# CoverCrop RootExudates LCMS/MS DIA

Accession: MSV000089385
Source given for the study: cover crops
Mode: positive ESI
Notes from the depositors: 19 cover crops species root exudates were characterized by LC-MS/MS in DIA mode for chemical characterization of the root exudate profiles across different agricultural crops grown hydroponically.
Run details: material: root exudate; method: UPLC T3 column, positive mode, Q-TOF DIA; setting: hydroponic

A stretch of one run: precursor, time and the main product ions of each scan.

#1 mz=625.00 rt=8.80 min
84.9599 15
95.0860 4
98.9620 5
100.0761 6
187.1123 8
201.0466 14
203.1070 5
233.1539 18
249.1852 100
250.1895 17
262.2171 4
276.1604 18
279.0936 17
291.1940 12
301.0762 4
315.1944 4
319.2256 9
321.2406 6
328.2998 6
330.3146 5
337.1153 26
338.1185 4
342.3158 7
343.1311 36
343.2457 30
344.1359 6
344.2491 5
353.1384 6
378.1409 5
413.1948 5
509.2361 19
510.2415 4
511.2510 31
512.2564 7
584.3188 8
584.8154 4

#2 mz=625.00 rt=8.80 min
84.9598 26
91.0548 8
98.9624 9
100.0761 11
201.0468 28
233.1540 18
249.1851 100
250.1882 17
262.2169 9
276.1606 21
279.0938 30
291.1925 17
301.0759 10
319.2247 18
321.2395 12
328.3013 12
330.3156 8
333.2032 7
335.2196 8
337.1144 56
338.1183 8
340.3012 9
342.3164 13
343.1314 82
343.2454 65
344.1358 11
344.2481 11
353.1382 8
367.2448 8
378.1420 10
413.1934 10
509.2359 37
510.2408 8
511.2515 58
512.2559 14
584.3154 13

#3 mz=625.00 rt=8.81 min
84.9596 29
98.9620 9
100.0759 12
201.0474 34
233.1548 10
249.1852 63
250.1886 10
262.2172 9
276.1598 12
279.0939 38
291.1952 10
301.0758 12
319.2236 21
321.1382 10
321.2404 16
328.2995 11
330.3156 11
335.2198 9
337.1149 67
338.1187 11
340.3009 11
342.3156 16
343.1320 100
343.2456 78
344.1368 16
344.2479 13
367.2446 9
378.1415 12
396.1154 8
413.1943 13
509.2361 42
510.2394 10
511.2514 92
512.2540 21
584.3169 11
606.3305 9

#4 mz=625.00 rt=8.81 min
84.9601 26
91.0546 7
98.9618 9
100.0759 8
124.0874 7
201.0471 25
249.1857 24
262.2172 7
279.0938 25
291.1935 8
301.0771 9
319.2249 19
321.2407 12
328.3022 11
330.3170 9
335.2196 8
337.1151 60
338.1187 9
340.2998 7
342.3164 14
343.1319 84
343.2458 52
344.1354 12
344.2490 8
357.1687 9
362.1655 7
367.2485 9
378.1429 12
396.1147 7
413.1955 9
445.3412 8
509.2371 33
510.2381 7
511.2521 100
512.2555 24
606.3289 10

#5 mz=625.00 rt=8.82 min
84.9601 19
98.9620 6
100.0765 7
119.0858 6
201.0463 20
249.1856 8
262.2162 5
279.0942 22
301.0764 6
319.2260 14
321.1382 5
321.2404 9
328.3007 8
330.3158 6
333.2033 5
335.2195 6
337.1146 39
338.1187 6
340.2991 6
342.3166 10
343.1319 55
343.2451 29
344.1354 8
351.1814 5
357.1673 8
362.1656 5
367.2463 5
378.1422 7
413.1954 5
445.3406 7
509.2361 24
510.2385 6
511.2524 100
512.2557 24
606.3296 8
606.8308 5

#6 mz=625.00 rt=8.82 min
84.9603 16
91.0551 4
95.0868 4
98.9619 6
100.0752 5
119.0853 4
201.0472 16
249.1864 4
262.2187 4
279.0931 15
291.1912 4
301.0754 5
319.2239 10
321.2407 8
328.3000 7
330.3164 5
333.2035 4
335.2198 4
337.1146 25
338.1198 4
340.3002 5
342.3156 7
343.1317 39
343.2458 15
344.1350 6
351.1816 4
357.1678 7
367.2436 4
378.1417 5
445.3376 6
509.2359 20
510.2409 5
511.2520 100
512.2554 23
513.2579 4
606.3276 6

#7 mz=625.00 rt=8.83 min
84.9603 13
95.0854 3
98.9621 5
100.0757 4
119.0861 4
201.0467 11
262.2186 4
279.0934 13
291.1917 3
301.0748 4
319.2242 10
321.2393 6
327.1570 4
328.3010 5
330.3153 4
337.1156 19
340.2998 4
342.3166 6
343.1321 28
343.2440 8
344.1347 4
351.1817 3
357.1671 5
378.1415 4
445.3382 3
509.2359 18
510.2381 4
511.2517 100
512.2547 23
513.2584 4
606.3281 4

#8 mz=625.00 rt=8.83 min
84.9600 10
98.9620 4
100.0761 4
119.0864 4
201.0468 10
279.0938 11
301.0761 3
319.2254 9
321.2402 5
327.1561 4
328.3006 4
330.3149 4
337.1141 12
340.2993 3
342.3156 5
343.1317 19
343.2433 4
344.1356 3
357.1666 4
509.2356 15
510.2404 4
511.2514 100
512.2553 23
513.2590 4

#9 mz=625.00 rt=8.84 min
84.9601 10
98.9626 3
100.0766 4
201.0475 9
279.0942 10
301.0757 4
319.2247 8
321.2404 5
327.1576 6
328.3008 4
330.3169 4
337.1144 8
342.3161 4
343.1321 14
509.2359 12
511.2523 100
512.2552 23
513.2589 4

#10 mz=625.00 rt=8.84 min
84.9601 10
98.9618 4
100.0761 3
201.0465 10
279.0934 10
301.0761 4
319.2248 9
321.2392 5
327.1569 6
328.3004 4
330.3166 4
337.1154 7
341.2093 3
342.3149 4
343.1312 10
351.1813 3
386.2297 6
509.2352 9
511.2514 100
512.2548 24
513.2567 5

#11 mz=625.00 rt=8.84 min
84.9601 11
98.9624 4
100.0759 4
201.0474 11
262.2176 4
279.0943 11
291.1619 3
301.0773 4
319.2255 10
321.2402 5
327.1565 6
328.3011 5
330.3155 3
333.2046 3
337.1151 5
341.2083 3
342.3152 5
343.1314 9
351.1830 3
386.2304 13
387.2729 4
509.2366 8
511.2517 100
512.2549 24
513.2584 4

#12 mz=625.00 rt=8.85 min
84.9600 12
91.0547 3
98.9622 5
100.0758 5
201.0475 13
262.2172 4
279.0938 13
301.0764 4
319.2243 10
321.2399 7
327.1572 6
328.3037 6
330.3172 4
333.2035 3
335.2207 4
337.1140 5
340.3012 3
341.2090 4
342.3170 6
343.1329 8
351.1819 3
386.2312 22
387.2296 4
387.2716 8
509.2366 8
511.2523 100
512.2551 22
513.2587 4
